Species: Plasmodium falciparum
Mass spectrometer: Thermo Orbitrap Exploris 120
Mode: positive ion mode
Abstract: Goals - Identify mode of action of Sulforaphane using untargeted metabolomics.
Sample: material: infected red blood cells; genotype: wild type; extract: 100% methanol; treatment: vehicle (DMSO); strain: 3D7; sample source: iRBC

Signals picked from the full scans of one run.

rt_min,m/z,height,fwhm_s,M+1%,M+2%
8.95,75.502,3.3e6,4,-,-
9.03,187.108,6.6e7,21,0,-
9.03,188.111,5.9e6,20,4,-
9.03,118.086,3.7e6,8,-,-
9.09,205.097,9.1e6,16,11,-
9.09,188.071,8.8e6,16,11,-
9.11,118.086,3.4e6,4,-,-
9.12,217.118,3.6e7,22,10,-
9.23,341.263,9.2e6,157,-,-
9.23,428.206,3.2e6,24,-,-
9.34,701.494,4.4e6,47,-,-
9.35,340.259,1.0e8,161,42,-
9.35,227.175,4.9e7,244,12,-
9.35,130.086,2.6e7,5,-,-
9.40,388.253,3.4e6,232,-,-
9.44,118.086,1.8e7,6,-,-
9.47,130.086,4.5e7,11,6,-
9.47,341.174,4.7e6,14,15,-
9.47,203.139,4.6e6,16,9,-
9.47,118.123,3.5e6,8,-,-
9.49,213.098,1.7e7,12,-,-
9.51,118.086,5.7e7,7,-,-
9.54,72.081,1.5e7,6,-,-
9.57,213.098,1.9e7,11,5,-
9.57,278.123,1.2e7,18,11,2
9.58,116.071,2.8e7,5,-,-
9.58,172.133,3.2e6,9,9,7
9.61,118.086,6.2e7,9,5,-
9.61,72.081,1.8e7,8,5,-
9.61,75.502,3.2e6,14,-,-
9.69,116.071,1.8e8,5,-,-
9.73,116.071,2.6e8,4,5,-
9.73,327.159,7.3e6,21,-,-
9.76,70.065,1.2e7,16,7,-
9.78,116.071,2.7e8,3,5,-
9.83,116.071,2.7e8,4,5,-
9.90,116.071,1.6e8,4,-,-
9.92,118.123,6.4e6,17,-,-
9.93,146.118,6.7e6,13,8,-
9.93,160.133,4.3e6,12,9,-
9.95,162.112,1.8e7,12,7,-
9.95,118.086,4.1e6,15,-,-
9.96,255.101,6.1e7,16,8,4
9.98,466.189,3.4e6,11,-,-
10.07,385.129,1.1e7,16,17,-
10.07,327.130,1.1e7,13,13,2
10.07,596.217,6.0e6,13,24,9
10.12,118.123,6.1e6,8,7,-
10.13,182.081,3.1e7,15,10,1
10.13,165.055,3.3e6,8,13,-
10.21,246.181,4.7e6,12,11,-
10.21,461.272,4.5e6,15,19,-
10.25,118.123,5.7e6,13,-,-
10.28,166.053,2.4e7,15,6,5
10.30,377.141,3.5e6,14,14,10
10.30,123.055,3.3e6,5,-,-
10.33,441.202,3.9e6,16,20,6
10.36,230.114,2.0e7,15,-,-
10.36,73.791,3.3e6,7,-,-
10.38,212.095,1.7e8,41,-,-
10.38,348.070,2.4e7,14,11,1
10.38,559.158,1.3e7,14,18,4
10.41,123.055,6.3e6,6,6,-
10.42,332.562,1.7e7,16,22,-
10.42,214.091,7.2e6,41,-,-
10.44,664.117,7.1e7,16,24,5
10.44,118.123,3.9e6,28,-,-
10.44,73.791,3.3e6,9,-,-
10.48,123.055,6.7e6,10,-,-
10.59,473.120,8.1e6,15,15,3
10.59,309.129,4.0e6,19,16,-
10.65,258.110,4.0e7,16,8,-
10.71,701.494,4.7e6,36,-,-
10.76,234.077,5.6e6,18,-,-
10.77,205.068,3.6e6,8,6,-
10.79,90.091,4.0e6,21,-,-
10.85,330.073,4.9e6,14,13,5
10.86,519.179,6.8e6,13,16,8
10.88,404.214,5.9e6,12,20,-
10.91,132.066,3.4e7,5,-,-
10.91,215.618,5.8e6,12,20,-
10.91,615.175,5.8e6,11,-,-
10.92,308.091,1.2e8,13,10,5
10.92,430.230,4.1e6,12,-,-
10.97,132.066,5.9e7,4,5,1
10.97,132.077,3.8e7,4,-,-
10.98,498.402,4.1e6,97,-,-
11.00,491.157,6.2e6,10,18,5
11.00,75.502,3.2e6,8,-,-
11.01,133.080,4.4e6,4,-,-
11.06,120.065,9.7e6,5,-,-
11.06,395.161,8.8e6,19,13,5
11.07,367.139,1.0e8,13,11,2
11.07,184.068,6.0e6,16,-,-
11.07,475.326,5.1e6,15,27,5
11.07,427.106,3.4e6,11,14,-
11.07,75.502,3.3e6,10,-,-
11.09,184.068,4.6e6,11,-,-
11.09,156.077,4.4e6,5,-,-
11.09,184.066,3.4e6,14,-,-
